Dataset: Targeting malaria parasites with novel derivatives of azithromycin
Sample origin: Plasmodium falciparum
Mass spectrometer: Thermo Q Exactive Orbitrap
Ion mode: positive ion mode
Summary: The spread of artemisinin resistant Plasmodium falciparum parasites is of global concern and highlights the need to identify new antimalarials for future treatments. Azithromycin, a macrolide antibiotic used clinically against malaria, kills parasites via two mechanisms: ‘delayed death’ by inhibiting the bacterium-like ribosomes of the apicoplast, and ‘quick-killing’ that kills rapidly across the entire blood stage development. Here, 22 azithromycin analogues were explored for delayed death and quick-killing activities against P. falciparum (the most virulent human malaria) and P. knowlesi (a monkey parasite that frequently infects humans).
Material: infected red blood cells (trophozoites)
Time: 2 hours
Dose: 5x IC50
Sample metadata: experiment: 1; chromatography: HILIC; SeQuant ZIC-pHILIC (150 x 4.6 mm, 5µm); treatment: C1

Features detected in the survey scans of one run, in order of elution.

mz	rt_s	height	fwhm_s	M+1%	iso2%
811.802	345	6.3e4	98	-	-
302.160	345	4.2e4	17	-	-
432.314	346	1.5e5	60	-	-
610.865	346	1.3e5	135	-	-
758.820	346	1.2e5	113	-	-
114.091	346	8.4e4	34	-	-
355.063	346	7.3e4	21	13	-
285.133	346	7.2e4	28	-	-
185.128	346	6.5e4	59	-	-
173.079	346	6.3e4	22	-	-
979.767	346	5.2e4	92	-	-
508.847	346	5.2e4	111	-	-
466.843	346	5.0e4	10	-	-
432.816	346	3.9e4	36	-	-
864.787	346	3.8e4	30	-	-
969.276	346	3.8e4	24	-	-
665.820	346	3.2e4	5	-	-
874.797	346	2.8e4	19	-	-
1095.249	346	2.7e4	9	-	-
168.123	347	1.9e5	38	-	-
183.099	347	5.8e4	26	-	-
192.069	347	5.0e4	11	-	-
832.313	347	2.8e4	11	-	-
89.060	347	2.7e4	26	-	-
198.076	347	2.5e4	22	-	-
568.874	347	2.5e4	18	-	-
738.811	348	7.2e4	123	-	-
915.794	348	7.1e4	105	-	-
1021.759	348	5.0e4	91	-	-
160.097	348	2.7e4	13	-	-
249.157	348	2.7e4	12	-	-
409.298	348	2.5e4	7	-	-
874.302	349	3.4e4	79	-	-
464.883	349	1.6e5	134	-	-
654.829	349	1.1e5	119	-	-
685.829	349	7.2e4	109	-	-
435.855	350	2.9e4	27	-	-
274.274	350	2.7e4	47	-	-
415.297	350	2.7e4	12	-	-
853.794	351	6.2e4	96	-	-
1041.768	351	5.1e4	65	-	-
948.767	351	3.4e4	16	-	-
297.156	351	2.5e4	13	-	-
87.624	352	3.2e4	27	-	-
1053.759	352	2.6e4	9	-	-
1158.721	353	2.9e4	15	-	-
717.330	354	3.5e4	30	-	-
748.329	354	3.4e4	30	-	-
1000.278	354	3.2e4	21	-	-
698.792	354	2.5e4	14	-	-
675.339	355	3.0e4	24	-	-
1116.736	356	3.2e4	17	-	-
674.838	357	1.2e5	122	-	-
999.776	357	8.1e4	78	-	-
1094.750	357	6.6e4	85	40	-
495.883	357	5.3e4	16	-	-
1063.748	357	4.1e4	37	-	-
475.874	357	3.9e4	49	-	-
185.042	357	3.4e4	16	-	-
251.164	357	3.0e4	20	-	-
1178.734	358	4.7e4	22	-	-
706.338	358	3.9e4	21	-	-
850.784	358	3.3e4	83	48	-
579.865	359	1.2e5	111	-	-
1105.740	359	3.9e4	75	-	-
1053.259	359	2.6e4	12	-	-
663.848	360	1.4e5	118	-	-
517.866	360	3.7e4	22	-	-
428.425	360	3.4e4	9	-	-
453.892	360	3.3e4	7	-	-
958.284	360	2.5e4	27	-	-
559.856	361	4.8e4	32	-	-
769.811	362	6.8e4	111	-	-
676.810	363	5.2e4	104	-	-
885.293	363	3.4e4	36	-	-
1074.738	364	2.9e4	41	-	-
800.811	367	2.0e5	129	-	-
1032.753	368	2.6e4	32	-	-
778.829	370	1.2e5	132	-	-
380.900	371	1.9e5	132	-	-
694.847	371	1.4e5	130	-	-
885.794	371	3.4e4	79	-	-
1011.267	373	3.1e4	77	-	-
592.832	374	3.4e4	65	-	-
124.097	376	4.2e4	9	-	-
276.269	376	3.8e4	9	-	-
134.081	376	3.6e4	15	-	-
107.070	376	2.6e4	17	-	-
530.282	377	1.3e5	7	28	-
203.139	377	1.0e5	10	-	-
297.156	377	5.9e4	8	-	-
130.086	377	5.4e4	20	-	-
552.264	377	2.8e4	5	-	-
862.811	379	6.7e4	116	-	-
233.150	379	3.6e4	9	-	-
210.113	379	3.1e4	6	-	-
201.123	380	8.3e4	9	-	-
568.874	380	2.5e4	22	-	-
269.161	381	1.7e5	20	-	-
255.137	381	1.7e5	6	-	-
227.106	381	1.5e5	6	-	-
254.043	381	4.7e4	7	-	-
100.075	381	3.1e4	7	-	-
294.206	381	3.1e4	51	-	-
251.164	381	2.6e4	30	-	-
250.188	383	2.8e4	85	-	-
638.389	383	2.7e4	12	-	-
422.892	383	2.6e4	26	-	-
548.866	385	1.9e5	133	-	-
402.882	385	1.7e5	135	-	-
705.838	385	1.2e5	120	-	-
747.830	385	1.2e5	117	22	-
926.785	385	9.8e4	106	-	-
537.875	385	8.2e4	89	-	-
957.785	385	7.2e4	109	-	-
506.874	385	6.2e4	33	-	-
187.181	385	4.7e4	40	-	-
623.829	385	2.5e4	16	-	-
842.802	386	1.2e5	111	-	-
570.847	386	1.1e5	128	-	-
229.155	386	8.9e4	21	-	-
637.385	386	6.5e4	15	-	-
130.159	386	5.8e4	105	-	-
189.123	386	4.9e4	57	-	-
622.358	386	3.0e4	13	-	-
895.784	387	5.7e4	53	24	-
1147.733	387	4.9e4	11	-	-
284.222	387	2.9e4	99	-	-
789.820	388	1.2e5	112	23	-
590.856	388	9.6e4	110	-	-
696.818	388	3.4e4	32	-	-
946.793	389	7.6e4	127	-	-
1114.759	390	5.4e4	81	-	-
106.972	390	2.6e4	50	-	-
906.773	392	5.5e4	104	25	-
1030.777	395	7.3e4	118	-	-
937.776	395	5.4e4	89	-	-
1010.767	396	9.2e4	101	-	-
183.065	396	3.6e4	67	-	-
884.793	397	1.8e5	124	-	-
165.055	397	3.4e4	78	-	-
698.792	397	2.8e4	29	-	-
904.828	397	2.5e4	69	-	-
643.838	398	8.0e4	113	-	-
1136.742	398	7.2e4	103	-	-
896.285	398	2.5e4	12	-	-
632.847	399	2.0e5	132	-	-
621.856	399	1.4e5	115	-	-
760.791	399	2.8e4	10	-	-
580.367	399	2.7e4	10	-	-
1262.715	399	2.5e4	22	-	-
528.856	399	2.5e4	72	-	-
969.777	401	2.7e4	24	-	-
239.128	402	4.7e4	48	-	-
428.425	402	3.5e4	16	-	-
527.886	402	2.8e4	38	-	-
161.096	403	5.9e4	118	-	-
252.928	405	1.3e5	123	-	-
831.812	405	1.1e5	115	-	-
601.848	405	6.9e4	108	-	-
274.934	405	6.0e4	114	-	-
280.162	405	3.3e4	92	-	-
486.868	406	1.1e5	120	-	-
873.802	406	9.1e4	119	-	-
885.295	406	3.3e4	51	-	-
878.814	407	3.0e4	54	-	-
1032.753	408	3.5e4	43	-	-
958.285	409	2.7e4	17	-	-
307.115	411	3.8e4	6	-	-
285.133	411	2.5e4	6	-	-
424.863	413	8.0e4	122	-	-
780.802	413	2.6e4	15	-	-
1220.724	414	4.7e4	112	-	-
581.837	414	2.8e4	6	-	-
612.836	415	4.1e4	29	-	-
1052.759	416	1.0e5	103	-	-
801.813	417	3.3e4	102	-	-
129.957	417	2.6e4	69	-	-
843.804	418	2.6e4	16	-	-
916.295	418	2.5e4	24	-	-
201.123	419	2.8e4	30	-	-
822.796	421	6.1e4	109	-	-
358.893	421	5.9e4	106	-	-
219.134	421	2.7e4	47	-	-
398.885	421	2.6e4	67	-	-
145.142	423	2.9e4	67	-	-
130.123	423	2.8e4	52	-	-
277.179	424	2.5e4	14	-	-
279.159	425	1.7e5	114	-	-
698.791	425	2.9e4	33	-	-
327.008	426	4.2e4	91	-	-
790.321	426	3.3e4	73	-	-
224.100	426	2.8e4	81	-	-
384.221	426	2.6e4	29	-	-
358.918	427	1.1e5	124	-	-
400.244	428	1.4e5	106	-	-
257.150	429	4.2e4	89	-	-
205.086	431	3.3e4	93	-	-
163.133	433	3.5e4	37	-	-
158.154	434	6.8e4	118	-	-
393.311	434	5.1e4	59	-	-
193.143	434	3.1e4	57	-	-
223.096	435	2.1e5	108	-	-
383.217	435	1.0e5	95	-	-
276.196	435	8.3e4	107	-	-
199.169	435	5.0e4	48	-	-
428.425	435	3.7e4	5	-	-
312.217	435	3.2e4	67	-	-
243.207	435	3.0e4	51	-	-
135.102	435	2.5e4	12	-	-
365.206	436	3.4e4	49	-	-
261.121	436	3.0e4	16	-	-
116.107	436	2.8e4	57	-	-
229.191	437	3.4e4	22	-	-
256.165	437	3.3e4	12	-	-
313.176	437	2.8e4	43	-	-
102.091	437	2.5e4	16	-	-
211.133	438	4.8e4	16	-	-
696.818	438	4.3e4	5	-	-
241.154	438	4.1e4	92	-	-
717.829	438	3.5e4	5	-	-
246.133	438	3.5e4	10	-	-
239.089	438	3.1e4	34	-	-
313.143	438	3.0e4	57	-	-
432.282	438	2.8e4	6	-	-
234.134	439	1.7e5	95	-	-
192.138	439	1.2e5	81	-	-
146.980	439	9.2e4	15	-	-
212.936	439	9.1e4	100	-	-
172.170	439	7.5e4	103	-	-
215.175	439	5.9e4	14	-	-
329.005	439	4.4e4	83	-	-
193.134	439	3.7e4	4	-	-
239.139	440	1.6e5	12	-	-
380.874	440	1.4e5	141	-	-
230.248	440	8.3e4	13	-	-
658.773	440	7.1e4	109	-	-
738.624	440	7.0e4	47	46	-
231.185	440	5.6e4	45	-	-
344.227	440	2.8e4	6	-	-
475.873	440	2.7e4	6	-	-
405.199	441	1.0e5	55	-	-
432.816	441	7.0e4	5	-	-
177.055	442	1.2e5	11	-	-
143.118	442	8.8e4	8	-	-
114.091	443	1.3e5	15	-	-
195.123	444	1.7e5	14	-	-
151.032	444	1.4e5	10	-	-
785.476	447	1.4e5	8	-	-
404.234	447	1.8e5	6	-	-
724.568	448	1.8e5	5	-	-
169.876	448	1.5e5	7	-	-
580.275	451	1.9e5	5	-	-
555.271	452	1.0e5	3	-	-
300.205	452	9.7e4	4	-	-
875.503	453	1.7e5	7	-	-
400.244	453	1.2e5	77	-	-
563.781	453	1.0e5	5	-	-
782.566	453	9.2e4	4	-	-
850.470	453	6.3e4	9	-	-
272.295	454	6.9e4	12	-	-
147.076	455	1.1e5	11	-	-
906.775	455	7.8e4	4	-	-
822.792	455	7.3e4	7	-	-
592.802	456	7.1e4	11	-	-
979.766	456	6.1e4	6	-	-
758.567	457	7.2e4	17	-	-
169.058	457	5.0e4	7	-	-
193.143	457	4.5e4	6	-	-
464.836	457	4.5e4	6	-	-
172.133	457	4.4e4	8	-	-
303.145	457	4.2e4	6	-	-
453.237	457	4.0e4	6	-	-
210.159	457	3.8e4	8	-	-
116.070	458	5.3e4	6	-	-
762.590	458	4.3e4	13	-	-
214.253	458	4.2e4	14	-	-
643.838	459	9.6e4	32	-	-
696.820	459	4.8e4	6	-	-
312.326	459	3.9e4	12	-	-
813.681	460	3.8e4	10	-	-
360.166	461	8.2e4	13	-	-
300.204	461	7.9e4	17	-	-
405.199	461	7.2e4	77	-	-
424.317	461	5.8e4	12	-	-
148.039	461	4.7e4	20	-	-
717.329	461	4.5e4	5	-	-
165.055	461	3.9e4	6	-	-
334.174	461	3.8e4	10	-	-
786.598	462	6.8e4	21	-	-
317.172	462	5.4e4	7	-	-
195.065	462	4.9e4	9	-	-
230.158	462	4.9e4	11	-	-
365.206	462	3.8e4	8	-	-
539.847	462	3.6e4	11	-	-
739.623	462	3.2e4	10	-	-
172.170	463	6.9e4	13	-	-
139.050	463	5.3e4	4	-	-
241.154	463	5.2e4	24	-	-
393.864	463	5.1e4	12	-	-
188.032	463	4.7e4	9	-	-
128.071	463	4.7e4	11	-	-
695.426	463	3.7e4	7	-	-
170.092	463	3.5e4	8	-	-
517.867	463	5.4e4	6	-	-
453.448	463	4.5e4	9	-	-
969.777	463	4.2e4	11	-	-
1158.716	463	3.8e4	9	-	-
416.307	463	3.5e4	13	-	-
332.258	463	3.2e4	5	-	-
276.196	464	9.4e4	31	-	-
874.303	464	3.9e4	8	-	-
190.086	464	3.4e4	10	-	-
193.095	464	2.9e4	13	-	-
212.116	464	2.9e4	8	-	-
783.568	464	2.8e4	13	-	-
579.864	465	1.1e5	37	-	-
864.784	465	5.5e4	6	-	-
759.572	465	3.6e4	11	-	-
853.792	466	7.0e4	30	-	-
592.832	466	4.1e4	5	-	-
790.321	466	4.1e4	9	-	-
392.286	466	3.5e4	5	-	-
969.273	466	3.2e4	8	-	-
183.101	466	2.5e4	25	-	-
1179.727	466	2.5e4	12	-	-
340.225	467	7.6e4	26	-	-
88.076	467	3.5e4	6	-	-
665.819	467	3.2e4	11	-	-
600.405	467	3.2e4	23	-	-
134.081	468	1.7e5	10	-	-
200.140	468	5.8e4	11	-	-
160.097	468	4.7e4	5	-	-
780.800	468	3.0e4	17	-	-
1094.748	469	7.8e4	24	-	-
340.179	469	6.0e4	6	-	-
801.310	469	4.6e4	9	-	-
614.811	469	4.4e4	14	-	-
106.086	469	3.8e4	8	-	-
444.875	469	3.0e4	16	-	-
326.280	469	2.9e4	9	-	-
304.300	470	1.9e5	29	28	-
234.133	470	1.6e5	167	-	-
1083.755	470	5.8e4	11	-	-
168.065	470	5.6e4	11	-	-
172.096	470	3.7e4	15	-	-
843.803	470	3.4e4	4	-	-
622.357	470	3.3e4	10	-	-
526.373	470	3.2e4	5	-	-
212.122	470	3.2e4	6	-	-
156.063	470	3.2e4	9	-	-
928.755	470	3.1e4	13	-	-
435.855	470	2.9e4	5	-	-
302.565	470	2.8e4	10	-	-
227.156	471	4.4e4	13	-	-
675.338	471	3.7e4	12	-	-
340.092	471	2.8e4	11	-	-
383.217	472	9.1e4	85	-	-
283.140	472	6.6e4	17	-	-
291.142	472	4.3e4	4	-	-
211.106	472	4.3e4	18	-	-
1231.711	472	3.9e4	14	-	-
245.186	472	3.4e4	18	-	-
156.102	472	3.3e4	13	-	-
958.284	472	3.2e4	7	-	-
332.121	473	5.5e4	12	-	-
948.768	473	4.0e4	16	-	-
1011.267	473	4.0e4	13	-	-
623.830	473	3.9e4	8	-	-
1273.705	473	3.7e4	19	-	-
957.784	474	8.5e4	26	-	-
310.139	474	8.3e4	20	-	-
466.843	474	5.5e4	12	-	-
1032.750	474	4.3e4	9	-	-
790.823	474	4.2e4	9	-	-
1053.259	474	3.3e4	8	-	-
696.818	475	4.7e4	10	-	-
1189.725	475	3.8e4	6	-	-
1125.748	475	3.5e4	8	-	-
1242.702	475	3.2e4	15	-	-
340.331	476	6.2e4	8	-	-
990.756	476	6.2e4	14	-	-
1116.732	476	5.4e4	15	-	-
329.005	476	4.1e4	23	-	-
190.127	476	3.5e4	24	-	-
581.837	476	3.1e4	14	-	-
527.885	476	3.1e4	9	-	-
230.139	476	2.9e4	7	-	-
130.966	477	5.1e4	8	-	-
227.213	477	4.9e4	5	-	-
475.873	477	3.3e4	17	-	-
895.783	478	7.3e4	21	-	-
272.233	478	4.9e4	20	-	-
173.165	478	4.0e4	14	-	-
633.850	479	3.7e4	7	-	-
874.302	479	3.6e4	7	-	-
1147.732	479	3.6e4	12	-	-
227.138	479	3.3e4	12	-	-
178.123	479	3.2e4	8	-	-
146.081	479	3.1e4	11	-	-
